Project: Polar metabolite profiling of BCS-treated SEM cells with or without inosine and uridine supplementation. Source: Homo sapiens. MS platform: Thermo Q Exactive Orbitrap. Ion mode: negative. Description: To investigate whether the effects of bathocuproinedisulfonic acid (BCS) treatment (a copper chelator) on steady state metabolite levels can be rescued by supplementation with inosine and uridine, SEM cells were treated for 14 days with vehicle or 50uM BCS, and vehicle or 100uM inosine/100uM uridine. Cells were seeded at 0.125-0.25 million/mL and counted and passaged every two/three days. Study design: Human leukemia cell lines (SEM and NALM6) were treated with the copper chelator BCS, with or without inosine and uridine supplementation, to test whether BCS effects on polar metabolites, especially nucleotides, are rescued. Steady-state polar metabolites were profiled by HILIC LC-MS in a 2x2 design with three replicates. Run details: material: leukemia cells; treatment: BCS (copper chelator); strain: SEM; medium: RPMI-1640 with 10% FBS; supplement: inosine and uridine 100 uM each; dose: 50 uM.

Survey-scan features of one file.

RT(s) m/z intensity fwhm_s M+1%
49 94.981 3.3e6 5 -
61 94.981 3.4e6 24 -
83 94.981 3.5e6 13 -
95 94.981 3.6e6 10 -
99 94.981 3.5e6 6 -
107 94.981 4.0e6 89 -
110 339.200 2.4e6 28 -
112 883.539 1.6e6 23 61
113 283.264 1.5e7 24 21
114 255.233 2.1e7 23 20
114 325.184 5.0e6 30 22
114 265.148 2.3e6 23 -
114 820.574 2.3e6 38 -
115 227.202 1.6e7 21 14
117 885.554 5.6e6 27 53
120 265.029 4.7e6 23 -
120 788.549 4.3e6 23 52
120 846.592 2.0e6 38 -
121 422.996 7.7e8 22 19
121 379.007 7.1e8 22 17
121 226.018 1.8e8 22 10
121 333.014 1.0e8 21 17
121 847.005 9.1e7 22 38
121 306.985 6.9e7 22 14
121 350.975 5.5e7 22 13
121 152.990 1.7e7 21 7
121 332.006 1.2e7 22 -
121 454.968 8.5e6 19 21
121 349.009 7.6e6 22 16
121 851.003 2.7e6 23 30
121 151.982 2.5e6 21 -
121 259.984 2.4e6 23 -
121 305.019 2.2e6 19 -
121 420.033 2.0e6 22 -
121 318.998 1.9e6 18 -
122 153.998 1.2e8 22 6
122 242.013 3.3e7 22 9
122 408.981 8.5e6 19 21
122 180.013 5.0e6 18 9
122 94.114 4.3e6 16 -
122 275.979 3.9e6 21 -
122 260.992 3.9e6 19 16
122 168.967 1.9e6 18 -
122 199.171 1.8e6 23 -
123 276.987 4.1e6 19 -
123 224.003 3.4e6 18 -
123 379.039 1.8e6 22 -
124 381.012 9.9e6 21 -
125 850.005 7.6e6 22 -
125 364.990 6.8e6 17 18
125 832.987 2.4e6 19 39
125 212.003 2.3e6 18 -
126 157.124 4.2e6 15 11
129 347.034 2.4e6 22 -
129 374.245 2.1e6 23 -
129 333.091 1.6e6 15 -
130 242.177 1.2e7 14 16
130 192.050 2.3e6 15 -
133 228.161 2.7e6 11 16
143 703.998 3.4e6 12 31
143 135.058 3.3e6 14 8
144 155.987 7.4e6 12 6
144 236.003 2.4e6 12 13
144 129.057 1.8e6 14 -
145 394.965 2.6e7 5 16
145 257.981 1.1e7 5 13
145 258.007 3.4e6 5 -
145 274.002 3.0e6 5 9
145 138.987 1.7e6 5 -
147 259.031 1.1e7 24 27
148 885.554 9.0e6 5 55
148 788.549 5.8e6 5 51
148 766.544 1.8e6 58 -
159 646.987 6.0e6 31 29
166 222.982 1.7e6 36 -
167 178.993 1.1e7 37 9
167 148.995 6.9e6 37 -
167 138.987 3.2e6 7 -
167 460.904 1.6e6 18 -
169 122.992 5.3e6 6 -
170 458.909 9.6e6 22 17
175 124.995 3.6e6 9 -
175 854.887 1.6e6 9 -
176 426.937 1.8e8 26 17
176 110.992 1.4e7 8 -
176 338.958 5.8e6 26 -
176 365.975 4.4e6 20 -
178 139.990 3.4e6 5 -
178 818.972 1.9e6 18 -
181 184.962 6.8e7 37 -
181 154.964 2.8e7 41 -
181 156.960 2.9e6 38 -
181 289.953 2.6e6 39 -
182 228.951 1.3e7 33 -
182 186.958 6.9e6 32 -
182 123.010 2.5e6 31 -
182 136.005 2.2e6 31 -
183 124.000 2.3e6 6 -
183 291.956 2.2e6 33 -
184 292.964 9.3e6 35 -
184 151.982 4.0e6 9 -
184 142.964 4.0e6 26 -
184 382.947 3.1e6 24 -
184 492.932 1.8e6 10 -
185 822.912 6.4e6 21 35
185 185.965 4.5e6 31 -
185 155.968 2.0e6 32 -
185 319.970 1.6e6 10 -
186 87.996 1.7e6 8 -
187 126.969 1.2e7 32 -
187 230.947 1.8e6 24 -
187 416.947 1.7e6 22 -
189 306.967 2.3e6 8 -
189 138.981 1.9e6 13 -
189 153.989 1.7e6 14 -
190 106.997 2.6e6 13 -
190 257.952 2.1e6 11 -
191 110.992 4.1e7 17 -
192 395.015 2.5e6 6 -
192 138.969 2.3e6 17 -
193 258.094 5.4e6 15 -
193 258.008 3.5e6 18 -
193 395.179 3.0e6 17 -
193 394.922 2.7e6 15 -
193 112.988 2.4e6 14 -
196 106.997 3.6e6 6 -
196 94.996 3.6e6 21 -
196 307.002 2.2e6 14 -
197 257.870 6.5e6 14 -
197 152.985 1.9e6 8 -
198 257.874 5.2e6 25 -
198 410.959 3.1e6 22 -
199 155.994 1.1e7 14 -
199 226.009 3.8e6 24 -
199 243.985 2.4e6 11 -
200 138.992 2.7e6 28 -
200 381.002 1.6e6 16 -
201 259.963 1.7e6 15 -
202 153.994 1.4e7 37 -
202 87.996 3.2e6 12 -
202 233.977 1.6e6 32 -
204 124.000 5.2e6 26 -
204 106.997 4.5e6 13 -
204 824.911 2.0e6 14 -
205 94.996 4.5e6 17 -
205 175.983 3.5e6 8 -
205 262.983 2.5e6 37 -
206 129.021 4.3e6 15 -
206 257.939 2.1e6 16 -
207 87.885 1.2e7 21 -
207 232.986 4.3e6 44 -
208 153.990 2.8e6 29 -
209 352.981 3.2e6 89 -
209 215.988 2.2e6 24 -
210 258.011 3.0e6 9 -
212 229.959 6.0e6 64 -
212 257.955 4.4e6 9 -
212 197.481 3.0e6 8 -
212 394.915 2.6e6 9 -
213 257.963 8.7e6 105 -
214 139.991 2.6e7 31 -
214 257.870 9.5e6 15 -
214 275.972 6.8e6 93 -
214 261.974 5.3e6 31 -
214 138.993 3.4e6 14 -
214 395.007 3.2e6 18 -
215 155.977 1.7e6 51 -
215 152.986 1.7e6 10 -
216 175.487 4.4e6 6 -
216 257.950 3.0e6 17 -
216 200.984 1.8e6 8 -
217 217.987 1.2e7 92 -
217 258.008 5.4e6 17 -
217 395.015 2.8e6 11 -
217 228.008 2.5e6 54 -
217 198.986 1.9e6 29 -
219 139.991 3.0e7 9 -
219 257.959 5.2e6 45 -
219 395.167 3.0e6 17 -
219 257.951 2.8e6 7 -
219 214.996 2.6e6 40 -
219 138.943 1.8e6 20 -
220 306.971 4.4e6 15 -
220 88.106 2.0e6 52 -
221 155.994 1.3e7 29 -
221 153.994 1.3e7 7 -
221 394.923 3.1e6 18 -
222 258.091 8.7e6 46 -
222 226.009 5.7e6 23 -
222 246.985 2.2e6 18 -
222 110.995 1.9e6 15 -
223 94.996 4.3e6 5 -
223 174.003 4.1e6 52 -
223 423.999 1.7e6 10 -
223 197.007 1.6e6 36 -
224 231.983 2.8e7 101 -
224 257.967 2.4e7 106 -
224 168.985 9.7e6 109 -
225 122.992 6.2e7 37 9
225 110.992 5.9e7 59 -
